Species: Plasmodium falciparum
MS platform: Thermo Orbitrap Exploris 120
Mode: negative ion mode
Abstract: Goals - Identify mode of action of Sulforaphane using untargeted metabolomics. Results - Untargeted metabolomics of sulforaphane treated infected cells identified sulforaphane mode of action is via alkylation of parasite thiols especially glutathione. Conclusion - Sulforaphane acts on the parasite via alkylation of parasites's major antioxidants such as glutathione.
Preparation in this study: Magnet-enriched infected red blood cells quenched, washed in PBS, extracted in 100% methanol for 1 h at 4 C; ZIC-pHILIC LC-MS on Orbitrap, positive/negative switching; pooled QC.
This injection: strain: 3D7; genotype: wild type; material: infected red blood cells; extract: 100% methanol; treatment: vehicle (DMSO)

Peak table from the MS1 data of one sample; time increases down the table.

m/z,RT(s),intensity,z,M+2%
210.863,5,1.8e5,-,-
132.868,8,2.4e5,-,-
114.936,13,3.1e5,-,-
114.936,25,2.5e5,-,-
165.041,30,2.2e5,-,-
114.936,32,2.5e5,-,-
106.944,41,1.8e5,-,-
132.868,41,1.2e5,-,-
89.024,49,5.9e5,-,-
116.928,58,2.8e5,-,-
114.936,59,2.6e5,-,-
114.936,67,2.2e5,-,-
165.041,68,2.0e5,-,-
114.936,74,2.4e5,-,-
89.024,75,5.8e5,-,-
114.936,80,2.5e5,-,-
165.041,80,2.1e5,-,-
93.020,80,7.4e4,-,-
116.929,81,3.8e5,-,-
94.981,89,4.6e5,-,-
165.041,96,2.3e5,-,-
94.981,101,5.5e5,-,-
570.268,106,2.6e5,-,-
114.936,106,2.3e5,-,-
198.954,120,9.0e4,-,-
165.041,130,2.4e5,-,-
83.058,133,2.4e5,-,-
85.949,134,3.7e5,-,-
677.443,134,1.5e5,1,-
663.427,134,1.5e5,1,-
85.725,135,6.8e5,-,-
357.141,135,3.2e5,-,-
88.392,135,2.7e5,-,-
88.616,135,6.7e4,-,-
371.157,136,3.0e5,-,-
389.270,136,1.1e5,1,-
327.181,136,1.1e5,-,-
185.155,136,8.3e4,-,-
76.970,136,7.9e4,-,-
185.112,136,7.8e4,-,-
306.219,137,2.8e5,-,-
293.196,137,1.9e5,-,-
771.565,137,1.6e5,1,-
725.513,137,1.2e5,-,-
309.171,137,8.9e4,-,-
691.457,137,8.2e4,-,-
307.166,137,7.9e4,-,-
791.488,138,3.1e5,1,-
783.521,138,3.0e5,-,-
721.496,138,1.8e5,-,-
873.459,138,1.4e5,1,-
765.472,138,1.4e5,-,-
817.503,138,1.3e5,-,-
421.227,138,1.2e5,-,-
85.501,139,4.8e5,-,-
819.519,139,4.6e5,1,-
85.837,139,4.0e5,-,-
82.946,139,3.6e5,-,-
88.392,139,3.3e5,-,-
731.488,139,2.3e5,1,-
847.444,139,2.2e5,1,-
319.231,139,1.9e5,-,-
82.611,139,1.9e5,-,-
85.613,139,1.9e5,-,-
86.172,139,1.8e5,-,-
727.529,139,1.7e5,-,-
88.503,139,1.6e5,-,-
85.277,139,1.6e5,-,-
785.535,139,1.5e5,-,-
400.253,139,1.5e5,-,-
446.281,139,1.4e5,-,-
459.791,139,1.2e5,-,-
367.224,139,1.2e5,-,-
460.798,139,1.2e5,-,-
774.584,139,9.9e4,-,-
467.301,139,9.9e4,-,-
295.183,139,9.5e4,-,-
84.616,139,7.5e4,-,-
84.392,139,7.2e4,-,-
169.087,139,6.9e4,-,-
778.559,140,1.9e5,-,-
741.472,140,1.7e5,1,-
907.534,140,1.4e5,-,-
88.616,140,1.3e5,-,-
461.249,140,1.2e5,2,-
479.320,140,1.0e5,-,-
88.168,140,8.9e4,-,-
93.021,140,8.4e4,-,-
463.265,140,7.4e4,-,-
91.282,140,7.4e4,-,-
871.443,140,7.3e4,-,-
514.333,141,7.0e5,1,-
473.283,141,5.3e5,1,-
757.503,141,4.8e5,-,-
781.504,141,2.3e5,-,-
403.753,141,2.2e5,-,-
391.753,141,2.1e5,-,-
83.281,141,1.8e5,-,-
417.263,141,1.2e5,-,-
418.271,141,1.1e5,-,-
596.472,141,8.8e4,-,-
382.206,141,8.7e4,-,-
471.275,141,8.5e4,-,-
79.944,141,8.4e4,-,-
237.109,141,7.3e4,-,-
473.249,141,6.9e4,-,-
494.338,141,6.7e4,-,-
806.498,142,6.4e5,1,-
911.566,142,4.8e5,1,23
701.514,142,3.8e5,-,-
489.278,142,3.7e5,1,-
909.550,142,3.3e5,1,-
86.173,142,3.2e5,-,-
855.503,142,3.1e5,-,-
459.289,142,2.2e5,-,-
455.280,142,2.1e5,-,-
790.552,142,1.8e5,-,-
474.257,142,1.7e5,-,-
847.535,142,1.7e5,-,-
717.470,142,1.7e5,1,-
755.487,142,1.3e5,-,-
86.285,142,1.3e5,-,-
747.461,142,1.3e5,-,-
450.257,142,1.1e5,-,-
644.472,142,9.1e4,-,-
95.505,142,7.1e4,-,-
622.487,142,6.9e4,-,-
758.498,143,6.4e5,1,-
832.513,143,4.2e5,-,-
723.498,143,4.2e5,1,-
780.483,143,3.4e5,1,-
831.503,143,2.7e5,-,-
881.519,143,2.7e5,1,-
460.297,143,2.5e5,-,-
655.422,143,2.3e5,-,-
917.641,143,2.1e5,1,-
457.296,143,1.3e5,-,-
92.838,143,1.0e5,-,-
95.729,143,1.0e5,-,-
830.498,143,9.5e4,-,-
92.726,143,9.2e4,-,-
367.358,143,8.5e4,-,-
705.472,143,6.7e4,-,-
697.292,144,4.2e5,1,-
756.483,144,1.7e5,-,-
493.336,144,1.5e5,-,-
90.171,144,1.2e5,-,-
87.169,144,8.5e4,-,-
481.332,144,7.4e4,-,-
92.950,144,7.0e4,-,-
392.761,144,4.5e5,2,-
695.466,144,4.2e5,-,-
339.200,144,2.7e5,-,-
90.060,144,2.6e5,-,-
416.761,144,2.0e5,-,-
392.255,144,1.0e5,-,-
404.254,144,1.0e5,-,-
719.467,144,9.6e4,-,-
125.900,144,9.6e4,-,-
89.836,144,9.5e4,-,-
87.505,144,8.8e4,-,-
871.535,144,8.6e4,-,-
450.759,144,8.5e4,-,-
699.498,145,7.3e5,1,-
404.761,145,5.0e5,2,-
165.041,145,3.3e5,-,-
87.393,145,2.3e5,-,-
313.079,145,2.1e5,-,-
849.550,145,2.1e5,-,-
396.218,145,1.7e5,-,-
1007.732,145,1.6e5,1,-
749.588,145,1.2e5,-,-
379.753,145,1.2e5,-,-
427.285,145,1.2e5,-,-
325.184,146,4.5e5,-,-
697.482,146,4.0e5,-,-
856.507,146,1.7e5,-,-
984.735,146,1.2e5,-,-
656.425,146,1.0e5,-,-
696.470,147,1.9e5,-,-
777.522,147,1.8e5,-,-
722.485,147,1.3e5,-,-
717.486,147,1.1e5,-,-
395.244,147,9.8e4,-,-
1033.748,147,8.2e4,-,-
693.450,147,6.9e4,-,-
671.466,148,5.5e5,-,-
311.169,148,3.9e5,-,-
393.769,148,1.6e5,2,-
888.568,148,1.5e5,-,-
1012.767,148,1.4e5,-,-
675.488,148,1.2e5,-,-
110.025,148,8.4e4,-,-
669.451,148,8.3e4,-,-
535.492,148,7.9e4,-,-
240.059,148,7.0e4,-,-
721.481,149,1.7e5,-,-
645.450,149,1.6e5,-,-
790.523,149,1.6e5,-,-
400.289,149,9.0e4,-,-
